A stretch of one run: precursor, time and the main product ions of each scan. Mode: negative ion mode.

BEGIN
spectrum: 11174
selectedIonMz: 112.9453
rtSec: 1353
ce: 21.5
# mz	Intensity
68.994	100
END

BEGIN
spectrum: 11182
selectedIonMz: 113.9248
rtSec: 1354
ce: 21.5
# mz	Intensity
68.994	100
69.998	100
70.985	4
97.930	7
113.925	42
END

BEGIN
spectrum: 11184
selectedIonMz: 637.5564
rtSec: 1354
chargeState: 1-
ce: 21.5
# mz	Intensity
70.069	5
70.073	23
120.110	3
593.563	5
637.556	100
END

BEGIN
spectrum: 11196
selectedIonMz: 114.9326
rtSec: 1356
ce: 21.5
# mz	Intensity
68.994	79
70.077	57
70.082	17
97.930	9
99.924	56
114.933	100
END

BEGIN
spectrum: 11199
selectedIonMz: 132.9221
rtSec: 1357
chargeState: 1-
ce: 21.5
# mz	Intensity
100.932	6
115.919	100
116.919	4
132.922	22
END

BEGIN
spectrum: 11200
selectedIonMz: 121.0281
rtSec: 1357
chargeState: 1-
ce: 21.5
# mz	Intensity
59.032	2
59.077	2
121.028	100
END

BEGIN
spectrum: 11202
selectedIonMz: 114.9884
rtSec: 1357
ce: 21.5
# mz	Intensity
58.907	6
68.994	75
70.011	59
97.930	14
99.924	100
END

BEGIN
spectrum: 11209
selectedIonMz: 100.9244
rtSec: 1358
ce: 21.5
# mz	Intensity
54.000	3
100.924	100
END

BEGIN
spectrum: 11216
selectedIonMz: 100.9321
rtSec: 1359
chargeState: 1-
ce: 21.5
# mz	Intensity
58.029	1
70.909	5
100.932	100
END

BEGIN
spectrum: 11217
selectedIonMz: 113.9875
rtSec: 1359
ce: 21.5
# mz	Intensity
63.984	2
68.994	100
69.998	81
79.088	2
97.930	4
113.987	16
END

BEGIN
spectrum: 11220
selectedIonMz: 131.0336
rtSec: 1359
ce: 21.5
# mz	Intensity
85.064	25
87.044	46
96.029	12
96.925	11
99.924	39
111.145	14
113.925	100
131.033	28
END

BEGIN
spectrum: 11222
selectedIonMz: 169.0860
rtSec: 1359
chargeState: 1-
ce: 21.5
# mz	Intensity
70.887	25
71.988	4
125.096	100
169.086	34
END

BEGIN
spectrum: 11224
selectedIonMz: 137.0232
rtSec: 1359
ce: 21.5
# mz	Intensity
93.033	64
93.044	41
137.023	100
END

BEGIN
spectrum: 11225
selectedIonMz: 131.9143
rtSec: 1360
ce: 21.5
# mz	Intensity
71.051	11
99.924	9
100.932	5
115.919	100
END

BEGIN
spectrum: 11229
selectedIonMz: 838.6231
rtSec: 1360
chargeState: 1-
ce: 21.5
# mz	Intensity
100.932	21
115.919	46
158.974	100
746.702	2
END

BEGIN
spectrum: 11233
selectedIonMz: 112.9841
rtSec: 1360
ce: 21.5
# mz	Intensity
68.994	100
112.984	9
END

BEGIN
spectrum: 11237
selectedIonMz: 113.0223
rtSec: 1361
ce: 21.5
# mz	Intensity
68.994	100
END

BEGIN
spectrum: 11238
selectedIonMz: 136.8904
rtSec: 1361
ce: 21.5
# mz	Intensity
76.027	4
77.033	3
93.033	16
93.044	7
136.891	100
END

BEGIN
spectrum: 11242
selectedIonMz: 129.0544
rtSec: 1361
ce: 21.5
# mz	Intensity
70.179	100
70.184	89
73.711	21
80.899	23
85.028	32
89.255	24
97.267	26
110.482	24
111.214	18
129.054	29
END

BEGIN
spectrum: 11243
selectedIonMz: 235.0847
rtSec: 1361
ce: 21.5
# mz	Intensity
83.928	51
90.932	91
102.932	64
145.016	73
146.959	62
152.181	39
202.939	100
211.856	39
END

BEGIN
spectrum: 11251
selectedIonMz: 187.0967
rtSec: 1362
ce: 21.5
# mz	Intensity
125.096	48
142.897	12
143.898	11
158.892	17
159.893	18
187.097	100
END

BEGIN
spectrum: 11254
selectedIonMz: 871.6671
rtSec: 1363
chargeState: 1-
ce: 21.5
# mz	Intensity
61.034	66
65.065	67
168.033	67
276.827	100
364.915	78
621.199	88
END

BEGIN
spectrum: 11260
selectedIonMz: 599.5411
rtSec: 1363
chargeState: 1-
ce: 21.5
# mz	Intensity
102.858	3
207.218	4
406.702	4
540.414	4
555.543	4
599.540	100
END

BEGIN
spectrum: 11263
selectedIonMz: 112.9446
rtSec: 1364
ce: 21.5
# mz	Intensity
68.994	100
END

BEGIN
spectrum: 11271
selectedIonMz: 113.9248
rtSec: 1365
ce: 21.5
# mz	Intensity
57.033	2
68.994	100
69.998	87
97.930	8
113.925	96
END

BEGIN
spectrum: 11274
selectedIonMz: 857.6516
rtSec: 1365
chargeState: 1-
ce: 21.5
# mz	Intensity
76.032	67
158.974	100
172.850	71
219.246	90
240.980	61
346.100	64
497.211	83
515.200	66
END

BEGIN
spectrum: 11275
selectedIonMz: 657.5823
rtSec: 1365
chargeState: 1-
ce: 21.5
# mz	Intensity
54.980	3
66.092	3
73.066	5
75.904	2
110.007	3
166.835	2
178.202	3
200.862	2
265.217	4
311.002	3
428.413	3
458.280	3
528.189	3
657.582	100
END

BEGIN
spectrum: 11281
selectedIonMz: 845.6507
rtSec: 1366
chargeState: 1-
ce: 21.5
# mz	Intensity
212.179	85
602.624	100
666.974	90
668.755	95
END

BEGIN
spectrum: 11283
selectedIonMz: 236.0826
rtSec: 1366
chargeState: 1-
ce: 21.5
# mz	Intensity
91.930	35
160.885	25
174.008	32
176.024	52
178.041	100
203.940	40
204.939	44
236.080	37
END

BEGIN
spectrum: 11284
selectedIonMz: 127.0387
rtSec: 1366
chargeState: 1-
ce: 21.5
# mz	Intensity
53.540	21
57.520	22
67.250	30
71.191	25
71.197	100
71.201	67
83.049	52
112.785	22
127.039	38
END

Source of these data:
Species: Solanum lycopersicum
Instrument: Thermo Q Exactive Plus Orbitrap
Material: roots
Treatment: hypoxia (48 h waterlogging)
Extract: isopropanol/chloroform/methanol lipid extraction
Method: C30 reversed phase, negative mode
Strain: Moneymaker
This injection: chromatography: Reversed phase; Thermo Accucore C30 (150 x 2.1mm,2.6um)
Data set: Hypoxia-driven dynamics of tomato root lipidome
